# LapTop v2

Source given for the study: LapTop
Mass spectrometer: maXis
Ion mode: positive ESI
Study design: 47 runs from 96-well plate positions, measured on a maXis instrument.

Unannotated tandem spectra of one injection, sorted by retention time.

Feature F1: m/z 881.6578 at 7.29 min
879.5898;49
879.5330;41
878.5836;48
877.6194;22
775.1531;18
639.0415;22
637.3940;26
623.3145;19
605.4276;28
587.4298;18
587.3697;19
570.3399;20
560.3303;19
550.3907;21
525.3314;24
524.4293;21
523.4220;23
523.3578;100
515.3159;20
479.3285;27
452.4755;19
437.3311;20
390.2210;19
381.2055;22
337.2315;18
305.1348;20
296.2967;18
261.2265;19
205.0875;18
171.1019;19
163.0723;36
159.1140;18
149.1397;20
121.9146;18
55.0009;18
50.0501;18

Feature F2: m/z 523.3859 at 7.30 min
521.3449;100
520.3481;6
505.3469;5
502.3480;4
473.9897;3
465.1002;3
448.1923;3
446.7159;3
426.7528;3
403.3165;3
381.8315;3
355.2203;4
314.2865;6
313.2704;15
296.7419;4
285.1316;3
277.1399;6
270.2838;3
267.1199;13
265.0999;4
257.2441;3
245.1451;3
232.9734;3
231.1074;3
227.1192;5
217.0177;3
212.0999;5
211.0936;30
209.0797;14
207.0944;3
179.1107;4
121.1079;3
107.8825;4
107.0844;3
103.0771;4
91.0515;3

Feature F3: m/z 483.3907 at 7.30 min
481.4154;13
481.3592;70
465.3549;11
432.0934;12
341.2580;13
313.2962;11
308.1714;12
240.2459;12
239.2368;19
227.1312;48
209.1197;11
194.8163;11
190.1072;13
189.1515;16
189.1163;11
172.1276;11
172.1065;24
171.1332;11
171.1010;100
171.0083;13
170.8289;14
165.0565;12
153.1097;15
148.9382;11
135.0839;12
125.0930;22
115.0536;15
109.1000;14
107.0858;41
107.0579;12
97.1024;25
95.0868;17
94.0743;13
91.0591;14
52.9323;16
52.0534;11

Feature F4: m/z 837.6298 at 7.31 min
835.5575;100
834.5596;29
833.5632;28
824.2865;29
778.6229;28
731.9346;29
719.4475;36
689.9243;34
578.2842;28
576.5019;28
571.3140;31
524.3737;31
523.4569;30
523.3544;40
521.3548;32
479.2863;28
455.2918;35
399.2198;32
391.2318;28
375.2196;28
328.1350;30
303.1684;28
293.1185;34
239.1788;28
225.1485;29
207.1087;31
189.1597;32
171.1267;31
171.1042;40
163.0901;36
160.0820;28
154.0092;28
141.0584;35
138.0539;27
129.0692;28
107.0805;28

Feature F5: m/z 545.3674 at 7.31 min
543.3918;85
530.2289;23
501.3412;19
486.3694;19
428.3180;50
427.3169;32
402.2093;19
391.2734;22
389.2973;22
379.2557;20
363.2635;19
347.2346;23
339.2933;28
314.2734;23
313.2728;36
307.1180;36
301.2118;24
290.1048;19
289.0986;65
267.2811;20
265.1429;20
265.1073;28
259.2024;19
251.1279;19
233.0761;100
233.0371;21
227.0712;27
217.1313;24
211.0972;28
209.0743;32
193.0108;20
183.1098;19
177.0894;19
135.1163;31
131.0149;26
119.1572;22

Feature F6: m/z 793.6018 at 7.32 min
791.5172;100
725.5517;22
675.3920;24
655.4125;23
609.4269;23
592.5354;23
547.4324;29
547.3625;23
547.2369;22
501.2838;22
482.2775;25
479.2515;27
465.3232;26
421.3329;25
389.2188;29
381.2761;23
372.2709;21
353.1823;26
339.8110;22
295.1169;22
291.1132;21
289.0994;32
283.1342;23
279.1198;21
273.0731;21
260.1285;21
255.1269;30
226.0655;23
193.1048;23
184.0751;50
165.0949;21
162.0986;21
158.9794;24
157.0596;22
139.0815;25
135.0100;22

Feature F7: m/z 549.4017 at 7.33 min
547.3600;100
547.2183;12
546.3314;30
507.9840;12
491.4920;12
481.3477;16
415.3116;18
391.2931;14
389.2474;12
366.1953;15
364.9178;12
339.2884;12
339.2354;14
322.1540;12
299.2547;14
295.1887;13
290.1165;26
270.2609;12
267.1156;19
241.1947;12
227.0592;12
219.2085;11
212.0979;12
211.0930;30
209.0421;11
193.8516;16
187.1167;13
168.1417;11
163.1155;11
161.1329;12
138.8307;15
135.1186;12
125.1014;12
124.0449;13
112.1204;13
107.0805;15

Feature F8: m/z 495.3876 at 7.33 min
493.3557;24
480.3622;17
479.3429;20
443.6613;17
438.5201;23
424.2972;28
423.2878;46
399.2873;17
390.7190;16
382.2801;25
381.2745;100
379.2608;22
377.2369;20
375.1965;21
363.2445;16
338.1963;16
317.2119;18
314.2672;16
313.2712;54
264.0819;18
259.0711;19
239.1269;36
207.1373;18
207.1059;16
199.1170;20
189.0202;16
187.1439;18
171.0265;19
149.1324;20
147.1140;18
129.0827;20
119.0856;18
112.0762;19
109.1046;19
106.0705;16
84.8826;19

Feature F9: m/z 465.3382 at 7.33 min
463.3744;34
463.3357;100
463.2665;36
463.0439;19
448.3860;19
445.3697;21
427.3568;24
427.3131;25
426.3051;21
409.2993;19
396.2295;22
389.3012;19
383.3120;23
375.9210;20
359.1327;21
356.1880;19
347.2487;32
345.1841;18
313.1653;17
265.2595;19
245.0204;22
241.2252;22
223.1300;44
221.1590;20
209.1226;20
183.1878;17
165.0563;24
163.1104;23
156.0593;21
155.9848;18
155.8309;24
149.1349;22
139.0440;24
111.0763;18
110.9569;20
109.1041;19

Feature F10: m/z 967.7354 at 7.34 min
965.6659;21
965.6058;22
964.6293;11
891.1029;8
631.4444;10
609.4766;9
549.3636;18
524.3537;9
523.3616;33
522.3322;13
513.3493;9
505.3558;11
502.3925;9
496.3652;21
495.3644;100
493.3264;9
491.3326;21
468.2361;10
465.3216;13
406.1913;9
379.2209;8
370.1942;9
339.2996;9
334.2764;9
315.2316;9
301.1842;9
275.1407;9
275.0549;8
262.2754;8
220.1458;9
184.0879;9
183.1367;8
145.1021;9
133.0577;8
127.1156;11
116.8845;8

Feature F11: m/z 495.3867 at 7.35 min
493.3397;27
492.3290;20
483.2827;11
472.7612;14
472.4586;12
461.2231;18
439.3127;32
424.2877;11
423.3297;24
382.2766;19
381.2762;100
380.4225;14
380.2643;14
335.2809;12
327.2209;14
314.2756;13
313.2676;37
312.2132;15
243.1348;13
242.0445;12
240.1425;11
239.1253;22
231.1438;14
217.1158;12
199.1542;14
184.0745;13
183.0967;12
164.1102;16
151.1427;13
148.1264;12
145.1094;14
137.0976;12
135.1233;11
135.0771;13
110.0622;12
97.0368;12

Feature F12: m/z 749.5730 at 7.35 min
747.7388;30
747.5082;100
746.5302;31
745.5145;23
745.4982;23
745.4371;20
731.5477;22
688.6194;19
686.5128;20
632.4236;21
627.6169;21
611.4417;19
605.3986;23
575.3957;24
509.2984;24
503.3679;20
441.3316;23
427.7806;21
401.2330;28
387.2834;20
385.2312;38
361.1594;21
306.1710;21
305.1523;23
293.3502;22
276.2403;21
269.1670;23
269.1409;30
227.1673;20
213.1303;24
191.1479;31
156.0701;22
150.1104;19
135.0817;22
133.1037;19
125.0948;20

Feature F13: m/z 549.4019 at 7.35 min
547.3607;100
546.3670;33
543.4850;12
521.4284;17
361.2823;16
350.8862;13
339.2825;24
338.2477;15
335.2444;14
302.1757;15
292.2749;12
289.1555;13
271.3409;13
267.1347;13
256.2018;14
251.1627;15
233.1162;12
223.1004;15
223.0380;12
215.0986;14
212.1068;15
211.0950;73
188.0864;17
183.9612;14
175.1182;14
175.0840;15
165.1691;14
165.0055;13
159.0773;14
149.1350;16
145.0998;12
138.0867;13
133.1037;14
113.0637;12
74.0026;18
73.0613;12

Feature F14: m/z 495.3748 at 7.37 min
493.3440;41
493.1292;14
492.3814;18
492.3402;18
489.1936;15
449.0223;20
439.3149;29
438.2997;17
437.3146;16
423.2870;29
421.2764;22
407.1820;14
400.2935;15
397.3507;17
389.3681;14
385.2979;14
382.2783;27
381.2734;100
380.2751;19
379.2654;31
313.2770;40
257.2530;15
218.1500;16
183.0975;20
135.1187;15

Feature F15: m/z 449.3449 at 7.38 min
447.3749;58
447.2668;86
431.3168;100
414.7204;58
398.7791;72
385.2628;63
373.3116;61
350.0188;69
346.2454;72
321.1698;59
315.2247;81
307.1495;58
290.8386;64
288.7330;78
269.1637;80
229.1888;80
228.1484;70
200.1482;67
187.1461;64
176.1064;63
163.1435;61
160.1148;100
159.0798;80
152.9966;59
151.9016;70
148.1192;55
145.0987;58
145.0686;67
137.1302;56
128.0614;81
121.0401;67
119.0791;63
117.0760;94
109.1129;84
105.0897;59
105.0714;75

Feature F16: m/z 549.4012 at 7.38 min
547.3605;100
546.3875;28
541.2805;24
537.9545;30
495.3396;26
473.3667;22
408.3385;21
373.4038;26
365.1346;36
344.3165;21
318.3854;24
318.1761;26
318.1229;33
308.9575;30
274.1093;22
265.0979;24
249.1480;24
235.1305;25
233.1105;22
233.0858;27
223.0945;24
214.0923;31
211.0943;74
209.0777;60
181.0517;22
168.9731;24
164.0719;30
163.0699;24
159.1156;23
153.0581;23
150.1323;23
132.9912;24
128.0569;27
121.0095;22
95.0606;24
54.0274;21

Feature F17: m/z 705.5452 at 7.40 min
703.4762;100
687.4525;25
685.4760;16
646.5083;16
584.4118;17
577.3712;19
565.8231;19
525.8010;16
520.3751;16
450.3377;17
429.2566;17
417.2347;16
403.2648;16
403.1390;16
381.2266;16
377.2832;20
374.2457;21
366.2296;17
322.2046;16
307.1477;23
295.1241;16
293.1457;16
283.0101;20
265.0005;15
261.1365;17
255.1015;15
253.1140;17
241.1449;17
235.1334;15
191.1093;30
188.1300;23
179.1835;20
179.1089;18
147.1236;19
119.0812;16
97.0661;17

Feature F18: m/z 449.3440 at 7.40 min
447.2712;37
446.3544;49
446.3219;100
445.8168;43
433.3538;35
420.3438;55
388.1642;53
385.2587;42
384.3420;52
375.3621;39
327.0840;51
306.7313;37
279.1497;46
257.0203;43
247.0948;51
232.2182;39
215.1439;49
207.1269;35
198.1417;37
195.1162;47
192.0754;53
189.1651;49
186.9997;35
185.2309;36
185.1768;33
184.7900;48
183.9988;40
163.1485;49
159.1148;37
153.1270;43
153.1023;39
152.0608;49
145.9369;45
129.0805;55
105.0652;58
92.0161;39

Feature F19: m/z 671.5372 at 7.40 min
669.9331;51
669.4442;100
669.4255;96
668.4821;70
567.1573;45
540.3460;40
484.3585;38
468.9421;42
449.4182;58
446.3040;38
419.2672;41
412.9725;40
401.2556;46
401.2261;51
376.2166;41
375.2246;42
361.2839;40
358.2291;41
345.2116;48
334.3673;45
333.2846;42
321.2409;45
310.1644;41
263.1972;43
260.0483;43
259.1544;38
247.1823;42
233.0705;44
232.1091;39
216.0841;48
169.1178;48
163.0774;41
159.1173;44
151.1136;42
149.1276;43
121.1034;43

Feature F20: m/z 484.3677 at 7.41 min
484.3686;48
482.3595;100
482.2981;27
481.3718;91
465.3651;39
444.3065;32
443.2963;25
432.7136;30
429.8971;25
429.2788;44
427.3047;44
413.2999;25
387.2700;28
381.3421;30
375.2581;30
354.2840;25
345.1730;31
341.3067;50
329.2274;41
311.2150;35
308.3145;24
243.1532;26
232.2030;27
231.2050;30
227.1371;25
191.1081;46
177.1185;29
173.1538;83
167.1093;32
157.0920;26
142.9386;54
119.1029;26
118.0873;32
115.1135;25

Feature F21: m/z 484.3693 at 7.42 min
484.3744;47
482.3673;100
481.3607;99
469.3417;38
465.3567;30
429.2810;54
427.3108;44
425.2630;34
413.3057;32
397.2714;36
369.2522;30
349.2713;30
327.2711;41
325.2130;30
311.2178;53
295.2001;31
285.2429;30
284.2764;29
242.1125;30
232.1940;30
231.1945;52
222.2250;29
209.1169;31
189.0150;29
185.1359;41
184.1095;29
173.1553;58
173.0088;29
172.9748;32
159.1450;29
149.0305;34
135.0840;38
123.1142;33
123.0392;30
110.0997;31
68.0935;32

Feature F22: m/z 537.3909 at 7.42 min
535.3872;100
535.3587;73
519.3795;37
501.3369;38
477.3250;48
475.3936;44
435.3818;42
370.2518;49
347.1859;39
335.2589;34
315.2776;39
313.2688;85
297.1120;34
281.1702;37
281.1341;56
268.1597;39
263.1199;36
253.1520;34
251.1217;36
239.2434;44
225.1104;70
221.1206;36
209.0709;34
196.0730;34
195.0968;37
193.1184;38
173.1370;48
165.1332;73
152.0437;36
135.1174;41
133.1174;35
133.0990;38
126.0599;35
105.0347;41
75.9812;47
58.9358;38

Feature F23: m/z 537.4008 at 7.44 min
535.3573;100
534.3826;40
517.8339;21
497.3068;22
496.2962;20
465.2807;23
417.2960;23
409.0341;26
405.2503;22
402.2495;20
401.2622;35
385.2942;20
349.2678;24
349.0560;30
345.0698;27
310.2172;22
309.2041;20
307.1740;24
254.1339;20
246.2798;28
246.2236;23
239.1759;23
227.0085;26
225.1066;34
220.0516;21
211.0915;21
200.2046;21
194.1232;21
191.8965;21
185.1147;20
184.9064;20
171.1047;22
161.1055;28
149.0937;20
131.0878;20
54.9272;21

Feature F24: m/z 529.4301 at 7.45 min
527.4013;84
513.3771;55
495.3354;97
487.7830;54
409.3479;69
391.2383;65
337.2918;64
337.2647;100
327.1526;54
313.1451;65
305.0899;56
299.2549;65
289.0745;54
281.0970;60
261.0243;61
251.1164;66
251.0934;59
250.8414;61
233.1209;56
229.1678;70
216.1340;60
204.1234;55
201.1737;54
191.1039;69
179.1517;60
177.1636;55
176.2094;69
150.1323;62
150.0958;54
137.1373;66
135.1164;57
123.0834;69
121.0643;70
99.9318;61
91.0819;67
48.9977;70

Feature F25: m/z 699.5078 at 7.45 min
697.4664;100
696.4869;25
695.5271;13
695.2367;13
681.7382;13
645.4879;14
556.1680;12
512.2737;12
498.9063;13
465.3193;14
449.3427;20
427.3613;13
410.3342;17
403.2443;18
402.2495;12
401.2313;56
387.1231;12
385.2239;22
361.2275;12
349.0189;15
338.7893;13
337.1645;13
316.2273;13
279.1699;12
227.1280;17
226.9483;16
215.1499;14
207.1747;12
203.1869;12
191.1149;15
191.0297;12
171.1984;13
165.0899;14
155.1070;14
150.0592;12
107.0888;12

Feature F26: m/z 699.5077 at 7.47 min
697.4658;100
696.4688;49
695.4766;49
689.0944;22
625.4019;20
600.4377;23
541.3176;20
482.3608;23
445.2481;34
443.3284;22
439.2536;24
435.3156;20
431.2617;20
427.2332;32
419.3133;29
401.2272;60
401.1632;20
391.2461;21
387.2496;21
381.2336;29
362.9189;24
360.8723;22
311.6724;19
293.1323;20
265.1755;21
239.0744;22
217.1614;23
215.9791;22
185.1417;19
171.1021;50
145.0974;20
138.0983;24
128.0614;20
126.1029;22
125.0962;20
119.0227;24

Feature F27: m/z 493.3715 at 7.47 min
491.3535;67
490.3448;46
462.3385;39
457.3492;40
453.3479;41
453.3174;65
450.8319;49
447.3005;47
426.7695;42
423.2835;50
422.8430;59
411.8300;45
381.7036;42
381.2785;100
360.4418;42
350.3538;41
342.2864;38
339.3128;59
335.2590;42
330.1917;39
328.2000;39
327.2065;38
300.2843;41
263.1716;46
239.2281;42
239.1728;51
225.0442;43
217.1174;42
195.0938;40
181.0831;61
175.0682;48
157.1070;56
151.1330;58
145.1022;44
119.0835;38
62.0632;46

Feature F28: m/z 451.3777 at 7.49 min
449.3305;96
405.3262;45
391.3364;75
295.2366;54
255.2160;51
253.2003;74
231.1287;44
215.1427;50
214.1651;76
208.0313;54
203.9128;47
201.1590;80
193.1242;51
193.0932;54
187.1462;80
185.1335;44
175.1464;100
173.1358;60
171.1158;52
169.0996;50
157.1000;49
145.0993;88
145.0638;44
143.0799;47
137.1442;50
136.1191;50
133.1046;50
129.0806;47
123.1167;50
109.0980;54
108.0921;61
105.0721;81
95.0866;83
93.0644;58
91.0515;60
89.9090;47

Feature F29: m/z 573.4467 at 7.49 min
570.4271;88
553.3462;56
511.4412;60
510.2187;53
496.5087;50
484.3280;55
473.3364;55
457.2598;53
419.3132;50
371.3240;64
367.1322;53
363.2826;56
348.3540;55
343.1772;53
335.2132;50
334.1711;56
333.1250;57
319.1843;100
317.1730;51
315.1399;58
299.1069;51
280.2040;58
279.2229;52
277.1731;56
277.1400;49
275.1586;78
260.0901;49
239.1727;57
225.1158;49
181.1240;59
153.1762;57
151.1134;60
140.1059;50
139.0769;51
130.0720;51
92.1230;65

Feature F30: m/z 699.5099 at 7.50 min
697.4781;100
696.5237;31
696.4815;41
696.4461;38
695.4796;36
683.4901;19
663.4390;30
589.3645;19
587.4269;20
508.3766;21
463.1340;21
454.3601;19
413.2112;21
405.3262;20
402.2410;27
401.2311;48
368.2075;20
349.1822;42
341.3047;20
341.1725;19
310.3362;19
285.1119;20
275.0880;22
269.1930;19
267.1555;30
265.1388;19
227.1133;19
226.9522;30
215.2111;24
215.1761;20
213.1477;19
203.1755;20
189.0886;22
171.1061;34
161.1002;20
158.9619;20

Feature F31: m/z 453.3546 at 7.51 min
451.3330;55
446.8337;84
422.0541;61
412.3224;59
393.3532;50
363.2826;52
354.2579;67
280.3039;64
278.1009;100
269.2191;66
263.1619;64
255.0955;64
253.2312;58
225.1635;86
215.1761;63
209.0997;70
203.2038;52
191.0956;89
190.1626;64
175.1419;59
171.1196;70
169.0998;59
161.1330;61
161.0952;50
157.1095;70
149.1349;75
145.1009;64
144.0954;92
133.1013;58
127.1112;53
121.1014;61
119.0856;72
109.1046;77
105.0693;63
104.0615;78
95.0816;61

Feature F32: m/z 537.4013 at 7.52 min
535.4713;29
535.3579;100
534.3801;38
534.3032;34
519.3615;37
518.3950;37
496.4378;25
486.5670;27
461.2653;25
450.3295;29
421.3721;35
399.2835;27
373.3039;29
335.2044;26
328.2865;28
328.1100;30
327.2884;30
297.1635;34
289.1859;31
267.1164;36
265.1010;37
261.1367;59
239.1297;32
221.0852;28
212.0836;35
211.0896;53
207.1374;27
175.1182;25
163.1461;27
151.0767;26
150.1055;26
135.0863;39
133.0692;38
123.0415;26
109.1025;31
105.0725;35

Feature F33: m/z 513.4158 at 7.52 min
511.3797;14
466.8046;8
453.4238;9
393.3478;13
356.3008;8
337.3009;11
320.1763;8
267.1545;11
219.2116;9
215.1778;13
205.1955;12
204.1843;22
203.1791;86
201.1666;11
192.1820;16
191.1781;38
190.1684;14
189.1636;100
187.1473;29
179.0797;8
175.1442;17
163.1472;21
161.1329;16
159.1174;11
147.1160;25
137.0999;8
135.1153;17
133.0986;10
122.1027;11
121.1016;12
119.0864;14
109.1021;17
105.0700;22
95.0859;12
89.8770;8
47.9978;10

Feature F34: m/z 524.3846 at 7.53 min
522.8827;28
522.4183;41
522.3654;53
521.3683;100
519.8949;22
518.1552;21
506.3446;17
493.2487;19
483.3395;21
463.3525;26
461.3386;17
461.0140;19
311.2162;17
227.2093;16
221.1149;21
211.2504;17
206.1485;17
191.1259;19
175.1130;17
171.1047;23
169.0482;17
168.0491;17
133.1001;33
129.0671;17
127.0396;17
123.0437;21
109.1068;18

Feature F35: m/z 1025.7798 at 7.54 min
1023.7125;51
1023.6675;57
1022.9839;59
1022.7578;50
1022.7037;44
1022.6573;45
1021.6775;58
926.8954;50
886.5387;47
783.9375;45
680.4750;54
642.3946;44
617.4637;50
603.4583;63
575.4169;41
574.3010;56
559.3510;45
545.3799;57
519.3622;49
515.3932;45
505.3907;69
505.3449;100
449.2416;44
445.7039;43
411.2222;64
403.2113;48
398.3227;60
397.3152;44
385.3645;47
377.9173;45
270.9906;49
251.1596;63
226.9516;68
201.1314;52
163.1233;45
123.1187;48

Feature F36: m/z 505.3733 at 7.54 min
503.7177;51
503.3233;38
494.4241;53
479.2955;40
463.3397;39
459.3589;39
447.3596;37
436.2705;37
427.3347;60
419.4152;46
390.3735;61
387.2797;39
326.3654;37
295.6743;48
291.2628;38
280.2608;42
279.2297;39
251.1250;37
250.1459;37
249.1021;100
230.8175;39
215.1033;40
214.2408;43
212.1097;69
205.0877;49
185.8839;41
164.0185;37
161.1306;40
155.1045;49
154.1278;46
145.1118;61
144.0597;39
142.9805;39
133.9908;55
107.0736;45
93.0702;38

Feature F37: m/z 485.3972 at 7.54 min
483.4359;39
483.3568;100
482.7890;37
482.3725;43
481.5576;32
447.3271;42
445.1751;37
443.5067;30
439.2871;43
349.2679;39
330.2099;32
329.1772;31
317.3113;39
313.2684;65
286.0800;35
274.2049;33
268.1143;32
263.0459;36
223.1302;30
215.0741;33
209.1121;97
199.0891;34
191.1259;29
185.9870;40
181.1241;34
179.2129;37
179.1038;46
177.1636;35
177.0842;48
168.0826;30
167.1122;34
160.1300;31
123.1187;42
121.1037;38
107.0806;77
101.0941;41

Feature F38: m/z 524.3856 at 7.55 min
522.3854;100
521.3509;97

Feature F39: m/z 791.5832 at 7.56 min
789.5174;100
788.5580;58
788.4926;38
787.5200;45
775.5857;36
733.1892;34
730.4617;52
727.5248;32
674.4852;36
673.4868;40
667.9865;34
620.4586;42
615.4362;37
573.3146;33
507.2761;97
459.3302;40
449.2120;32
385.9580;33
365.1955;58
365.1242;42
305.1732;35
287.1774;55
266.1576;37
265.1075;41
227.1253;34
201.1680;38
198.0942;35
189.0176;34
185.0795;36
184.0713;62
178.0594;42
175.1130;37
174.9156;40
174.1380;36
116.9964;32
104.1034;34

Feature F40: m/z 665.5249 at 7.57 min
663.9075;25
663.4637;95
662.9390;43
662.5067;28
662.4413;45
618.9686;22
597.4107;23
561.3696;27
556.3670;20
546.4515;21
530.3666;20
523.3611;29
479.3607;21
476.7953;24
410.2653;31
409.2602;73
409.2081;35
403.2711;19
383.3371;19
354.2526;21
353.2240;100
351.2088;35
337.2100;21
321.1663;33
317.1732;20
313.2764;25
290.1235;22
283.2682;20
271.0528;23
267.1448;20
257.1895;21
243.1286;22
209.0753;24
147.1720;20
137.1326;19
93.0675;20
